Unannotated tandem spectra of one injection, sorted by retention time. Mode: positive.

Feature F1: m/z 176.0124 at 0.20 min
97.006=0.216 125.000=0.164 134.946=0.193 140.958=0.247 143.981=0.195 152.949=0.280 156.961=0.518 158.968=1.000 170.960=0.174 172.966=0.293 172.995=0.148

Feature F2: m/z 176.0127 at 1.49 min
97.006=0.292 134.942=0.159 138.950=0.317 140.959=0.312 150.961=0.149 152.952=0.188 156.962=0.712 158.971=1.000 170.966=0.212

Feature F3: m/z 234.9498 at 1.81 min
84.960=0.068 158.930=0.050 168.925=0.046 174.987=0.059 186.934=0.085 188.967=0.052 193.941=0.056 198.927=0.096 200.947=0.063 201.918=0.048 216.941=0.146 234.949=1.000

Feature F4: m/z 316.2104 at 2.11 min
81.071=0.130 84.084=0.065 95.086=0.049 102.071=0.066 102.092=1.000 105.036=0.074 115.040=0.062 123.118=0.318 128.107=0.053 149.058=0.075 249.912=0.042 267.916=0.079 270.920=0.050 299.909=0.059 316.207=0.131

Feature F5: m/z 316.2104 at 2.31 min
81.072=0.141 84.082=0.082 95.086=0.033 101.024=0.023 102.092=1.000 103.093=0.050 115.040=0.110 123.117=0.422 124.118=0.038 128.107=0.080 149.061=0.026 184.163=0.020 296.912=0.022 316.208=0.177

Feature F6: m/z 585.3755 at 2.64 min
102.092=0.393 123.117=0.078 128.109=0.034 202.106=0.376 203.109=0.042 284.186=0.081 285.191=0.032 302.194=0.065 385.268=0.116 402.211=0.096 467.350=0.062 558.017=0.138 585.375=1.000

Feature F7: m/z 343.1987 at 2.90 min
81.072=0.066 84.084=0.043 99.047=0.043 101.024=0.049 102.089=0.047 123.117=0.098 143.094=0.054 145.049=0.404 202.107=1.000 203.110=0.088 270.918=0.042 311.886=0.041 331.213=0.060 341.241=0.041

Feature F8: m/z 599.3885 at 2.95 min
84.084=0.029 102.092=0.426 116.043=0.023 123.116=0.134 128.105=0.030 159.063=0.024 166.158=0.034 184.169=0.053 202.104=0.086 216.122=0.326 217.128=0.047 242.135=0.035 298.198=0.144 299.202=0.061 302.195=0.062 324.216=0.046 385.267=0.192 386.271=0.042 416.227=0.069 467.339=0.036 599.389=1.000

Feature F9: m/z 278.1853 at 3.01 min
81.072=0.120 95.087=0.062 99.045=0.089 115.040=0.066 123.115=0.176 145.050=0.206 149.021=0.142 152.951=0.077 171.123=0.073 180.949=0.059 198.930=0.164 202.106=0.278 216.120=0.083 216.941=0.183 234.951=1.000 235.952=0.190 236.947=0.121 248.940=0.084 252.961=0.388 253.968=0.062 254.955=0.060 258.169=0.086

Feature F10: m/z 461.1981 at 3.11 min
459.183=0.412 461.198=1.000

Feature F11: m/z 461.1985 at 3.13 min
133.085=0.040 459.183=0.308 461.198=1.000

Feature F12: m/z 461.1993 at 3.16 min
102.093=0.052 139.111=0.029 368.889=0.045 370.882=0.031 459.185=0.104 461.199=1.000

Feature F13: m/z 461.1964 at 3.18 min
428.852=0.051 459.177=0.129 461.200=1.000

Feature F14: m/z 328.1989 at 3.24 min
81.073=0.161 84.083=0.100 99.045=0.074 102.089=0.094 115.037=0.047 123.118=0.362 124.121=0.048 131.005=0.048 140.142=0.054 143.093=0.254 145.050=0.640 146.055=0.053 156.101=0.113 159.065=0.209 202.107=1.000 203.106=0.088 216.124=0.259 228.121=0.062 245.145=0.080 263.904=0.052 269.921=0.054 299.905=0.056

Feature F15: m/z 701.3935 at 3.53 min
644.012=0.076 701.392=1.000

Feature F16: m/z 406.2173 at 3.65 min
133.085=0.221 177.113=0.105 202.106=0.127 207.053=0.081 251.082=0.111 283.176=0.091 320.892=0.098 359.247=0.104 380.880=0.081 403.714=0.256 404.214=0.085 406.217=1.000

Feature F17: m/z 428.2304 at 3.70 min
89.059=0.111 102.093=0.061 111.043=0.049 133.087=0.081 145.050=0.057 166.094=0.059 177.111=0.082 202.109=0.127 233.068=0.065 251.082=0.080 403.206=0.055 425.222=0.294 425.723=0.168 426.226=0.079 428.231=1.000

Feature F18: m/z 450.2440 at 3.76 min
89.060=0.150 133.087=0.086 177.111=0.080 251.079=0.083 370.883=0.148 380.836=0.054 447.236=0.357 447.732=0.224 450.245=1.000

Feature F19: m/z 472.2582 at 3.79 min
102.093=0.050 123.117=0.031 133.085=0.105 177.110=0.057 202.104=0.029 447.233=0.030 469.247=0.179 469.749=0.068 470.244=0.053 472.257=1.000

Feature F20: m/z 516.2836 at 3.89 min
89.061=0.054 133.086=0.068 144.077=0.035 177.113=0.046 513.279=0.126 513.772=0.097 514.284=0.051 516.285=1.000

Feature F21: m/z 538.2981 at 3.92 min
89.060=0.049 133.085=0.066 535.286=0.066 535.781=0.110 536.298=0.053 538.297=1.000

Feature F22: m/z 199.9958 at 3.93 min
125.005=0.057 138.957=0.063 140.960=0.158 156.974=0.147 158.969=0.382 170.962=0.060 174.976=0.426 176.979=1.000 177.973=0.047 192.989=0.048 194.990=0.522 195.988=0.047

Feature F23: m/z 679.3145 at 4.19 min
622.036=0.058 679.314=1.000

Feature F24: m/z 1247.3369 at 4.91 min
86.099=0.104 120.081=0.463 129.101=0.162 169.096=0.118 213.087=0.111 230.112=0.114 258.144=0.809 270.106=0.182 355.124=0.253 385.133=0.221 426.233=0.320 549.192=0.241 554.330=0.162 567.204=1.000 568.208=0.235 683.370=0.174 698.247=0.233 812.416=0.206 813.418=0.109 826.304=0.127 925.500=0.107 1039.544=0.100

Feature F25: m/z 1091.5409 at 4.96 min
86.098=0.155 101.072=0.087 120.080=1.000 121.084=0.127 129.101=0.145 136.075=0.222 155.078=0.128 183.075=0.090 213.083=0.107 230.110=0.144 258.144=0.633 270.108=0.122 298.099=0.097 359.176=0.127 426.234=0.176 549.198=0.086 554.334=0.092 567.208=0.323 568.210=0.107 683.371=0.092 812.417=0.176 1039.541=0.135

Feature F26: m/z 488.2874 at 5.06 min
368.885=0.072 428.848=0.102 446.861=0.075 486.275=0.123 488.288=1.000

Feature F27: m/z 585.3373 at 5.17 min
81.072=0.034 114.057=0.024 123.117=0.155 155.069=0.025 159.066=0.073 202.107=0.097 216.122=1.000 217.127=0.160 242.138=0.033 324.215=0.044 371.218=0.120 372.218=0.033 416.222=0.029 558.008=0.042 559.030=0.035 585.343=0.233

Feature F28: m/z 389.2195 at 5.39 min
149.024=0.031 368.879=0.025 389.220=1.000

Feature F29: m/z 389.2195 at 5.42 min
149.024=0.060 276.483=0.030 307.493=0.058 389.220=1.000

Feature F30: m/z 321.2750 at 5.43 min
127.071=0.041 139.072=0.046 209.151=1.000 210.157=0.076 232.933=0.044 251.126=0.075 321.277=0.118

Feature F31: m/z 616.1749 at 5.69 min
269.935=0.020 291.942=0.017 331.954=0.022 393.968=0.022 413.983=0.025 415.976=0.014 455.984=0.014 475.991=0.033 477.988=0.042 540.004=0.057 555.161=0.021 556.167=0.019 557.161=0.270 558.017=0.034 558.167=0.119 559.165=0.025 614.182=0.073 616.176=1.000

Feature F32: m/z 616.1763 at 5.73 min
119.085=0.009 437.190=0.007 475.999=0.006 477.988=0.008 498.149=0.014 540.003=0.014 555.171=0.018 556.169=0.007 557.163=0.280 558.167=0.109 559.171=0.011 614.179=0.057 616.177=1.000

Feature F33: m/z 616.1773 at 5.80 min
498.145=0.013 540.003=0.015 543.141=0.007 544.151=0.007 555.168=0.022 556.174=0.007 557.163=0.324 558.014=0.007 558.164=0.139 559.167=0.024 614.184=0.078 616.177=1.000

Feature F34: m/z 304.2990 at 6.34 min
91.056=0.921 92.059=0.061 212.236=1.000 213.240=0.148 304.299=0.755

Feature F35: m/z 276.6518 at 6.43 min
86.099=0.146 104.108=0.810 112.991=0.145 125.000=0.365 131.001=0.225 136.929=0.244 150.039=0.116 154.943=0.172 162.947=0.283 163.013=0.119 167.020=0.100 172.950=0.235 180.957=0.264 184.073=1.000 190.965=0.144 192.955=0.203 198.967=0.313 214.941=0.150 216.978=0.241 228.978=0.279 246.983=0.120 258.040=0.102

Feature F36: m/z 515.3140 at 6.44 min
86.098=0.066 104.108=0.504 105.111=0.023 146.981=0.180 184.073=0.037 216.977=0.034 240.098=0.023 313.272=0.232 314.276=0.033 415.223=0.021 459.248=1.000 460.252=0.137 478.261=0.025 478.329=0.087 479.332=0.031 485.777=0.041 515.315=0.051

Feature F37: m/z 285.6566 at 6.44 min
86.098=0.187 104.108=0.496 112.992=0.154 118.920=0.086 125.001=0.225 131.002=0.214 136.931=0.134 139.029=0.056 149.012=0.172 154.942=0.159 162.945=0.101 163.015=0.062 167.023=0.082 172.952=0.193 180.957=0.180 184.073=1.000 190.960=0.127 198.966=0.169 210.968=0.099 216.977=0.284 228.976=0.123 258.040=0.065

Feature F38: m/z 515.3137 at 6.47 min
86.099=0.056 104.108=0.328 146.981=0.232 164.992=0.023 184.073=0.055 313.273=0.227 314.275=0.027 415.221=0.022 459.156=0.027 459.248=1.000 460.254=0.143 478.326=0.033 515.313=0.041

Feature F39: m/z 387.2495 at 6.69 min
70.069=0.026 86.099=0.021 95.085=0.023 114.093=0.078 119.088=0.032 132.102=0.783 133.105=0.073 150.112=0.052 157.023=0.021 279.095=0.026 283.262=1.000 284.264=0.160 369.165=0.021 371.190=0.021 387.248=0.028

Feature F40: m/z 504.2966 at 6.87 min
102.091=0.091 104.108=0.023 184.073=0.021 283.263=1.000 284.265=0.181 341.303=0.035 380.312=0.050 504.297=0.239

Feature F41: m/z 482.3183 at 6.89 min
244.084=0.026 283.262=1.000 284.266=0.208 285.274=0.033 310.311=0.021 339.287=0.026 341.304=0.265 342.309=0.066 482.315=0.038

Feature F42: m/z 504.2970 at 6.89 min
102.092=0.073 104.107=0.030 120.966=0.035 142.085=0.037 164.010=0.029 184.075=0.061 206.072=0.025 222.039=0.023 283.262=1.000 284.265=0.205 341.304=0.090 342.304=0.028 380.312=0.072 461.262=0.035 504.298=0.260

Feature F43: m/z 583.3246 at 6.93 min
85.101=0.030 95.088=0.032 97.103=0.039 98.985=0.154 109.102=0.053 137.133=0.036 155.011=1.000 156.012=0.031 184.071=0.319 186.113=0.030 217.109=0.039 267.268=0.106 283.265=0.052 317.063=0.082 341.304=0.311 342.311=0.074 421.268=0.042 441.358=0.067 477.228=0.045 499.210=0.030 504.294=0.119 558.016=0.052

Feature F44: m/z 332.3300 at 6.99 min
91.055=0.765 92.058=0.067 240.268=1.000 241.272=0.186 332.331=0.965

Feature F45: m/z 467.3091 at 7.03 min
132.102=0.089 150.108=0.030 184.070=0.037 212.056=0.124 230.066=0.109 283.262=0.052 464.302=0.030 464.802=0.025 467.310=1.000

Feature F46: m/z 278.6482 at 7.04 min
86.099=0.282 104.107=0.303 112.991=0.150 118.922=0.178 124.999=0.167 131.003=0.333 136.930=0.364 148.043=0.103 149.024=0.328 154.941=0.545 162.946=0.263 172.948=0.229 180.956=0.183 184.074=1.000 190.959=0.165 198.967=0.320 210.968=0.167 216.975=0.230 228.980=0.194 244.028=0.117 246.985=0.155

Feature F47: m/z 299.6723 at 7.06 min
86.099=0.155 104.108=0.344 112.991=0.177 125.000=0.142 131.001=0.260 136.931=0.148 149.014=0.193 154.941=0.226 158.192=0.069 162.946=0.108 163.014=0.080 167.044=0.072 180.957=0.179 184.072=1.000 190.963=0.191 192.956=0.073 198.968=0.261 210.967=0.118 216.977=0.223 228.978=0.282 234.989=0.059 246.987=0.095

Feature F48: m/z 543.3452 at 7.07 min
86.098=0.026 104.108=0.356 146.982=0.177 184.072=0.036 240.099=0.021 341.305=0.197 342.310=0.041 443.257=0.024 487.280=1.000 488.283=0.160 506.362=0.066 513.805=0.026 543.344=0.033

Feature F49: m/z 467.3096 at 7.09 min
294.315=0.047 464.303=0.089 467.310=1.000

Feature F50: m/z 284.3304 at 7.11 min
86.098=0.020 95.086=0.018 104.107=0.041 112.991=0.019 124.999=0.027 130.998=0.019 136.933=0.038 154.942=0.049 172.953=0.033 184.073=0.067 185.074=0.018 190.962=0.025 198.968=0.022 284.330=1.000

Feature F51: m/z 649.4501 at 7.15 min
184.073=0.634 185.076=0.048 341.307=0.016 646.303=0.028 646.419=0.037 647.207=0.017 647.405=0.016 649.452=1.000

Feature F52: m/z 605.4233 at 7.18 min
104.108=0.076 184.073=0.229 284.261=0.023 341.300=0.074 342.306=0.110 463.342=0.034 465.360=0.090 466.362=0.049 467.338=0.038 487.280=0.063 506.300=0.027 546.352=0.023 562.316=0.025 605.423=1.000

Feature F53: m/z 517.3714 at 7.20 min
102.094=0.021 142.086=0.020 184.074=0.022 202.111=0.018 283.260=0.021 297.279=0.321 298.282=0.062 394.324=0.061 517.370=1.000

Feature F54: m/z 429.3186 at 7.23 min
184.073=0.152 309.278=0.100 311.294=0.048 324.327=0.084 369.212=0.076 387.219=0.065 426.323=0.050 429.319=1.000

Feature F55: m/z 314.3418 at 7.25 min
172.206=0.203 296.328=0.071 297.345=0.026 312.256=0.023 312.362=1.000 314.341=0.546

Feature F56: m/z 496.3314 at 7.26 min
184.073=0.022 283.260=0.104 284.269=0.025 297.278=0.128 298.283=0.027 493.821=0.025 496.331=1.000

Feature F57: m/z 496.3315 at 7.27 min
184.072=0.040 283.262=0.041 297.279=0.063 298.279=0.013 493.828=0.012 496.330=1.000

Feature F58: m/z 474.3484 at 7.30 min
184.070=0.108 387.228=0.148 474.349=1.000

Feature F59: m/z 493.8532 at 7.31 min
89.060=0.168 203.110=0.205 283.264=0.336 297.279=1.000 298.282=0.168 320.334=0.569 321.335=0.211 355.325=0.248 405.213=0.172 447.308=0.175

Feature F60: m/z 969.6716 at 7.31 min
175.134=0.013 184.073=0.026 623.312=0.009 969.674=1.000

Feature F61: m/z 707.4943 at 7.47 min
184.072=0.155 311.295=0.065 312.299=0.014 342.310=0.007 504.265=0.039 519.364=0.010 522.279=0.012 628.248=0.017 629.248=0.008 646.268=0.009 707.494=1.000

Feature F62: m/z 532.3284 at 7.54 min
102.092=0.117 142.084=0.023 222.041=0.025 311.294=1.000 312.297=0.255 313.301=0.032 408.345=0.074 409.347=0.023 532.330=0.354

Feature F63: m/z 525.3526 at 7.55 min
89.061=0.036 117.091=0.010 133.086=0.066 134.089=0.009 173.019=0.009 177.111=0.016 184.072=0.021 311.291=0.013 312.298=0.005 327.199=0.036 328.208=0.005 341.304=0.030 342.310=0.009 354.298=0.005 447.288=0.005 522.324=0.012 522.841=0.009 523.348=0.007 525.352=1.000

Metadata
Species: Mus musculus
Mass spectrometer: impact
Preparation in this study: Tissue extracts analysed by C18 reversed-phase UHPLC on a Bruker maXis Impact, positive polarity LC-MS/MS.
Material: uterus
Method: C18 RP-UHPLC positive maXis Impact
Treatment: Trichomonas colonization
Repository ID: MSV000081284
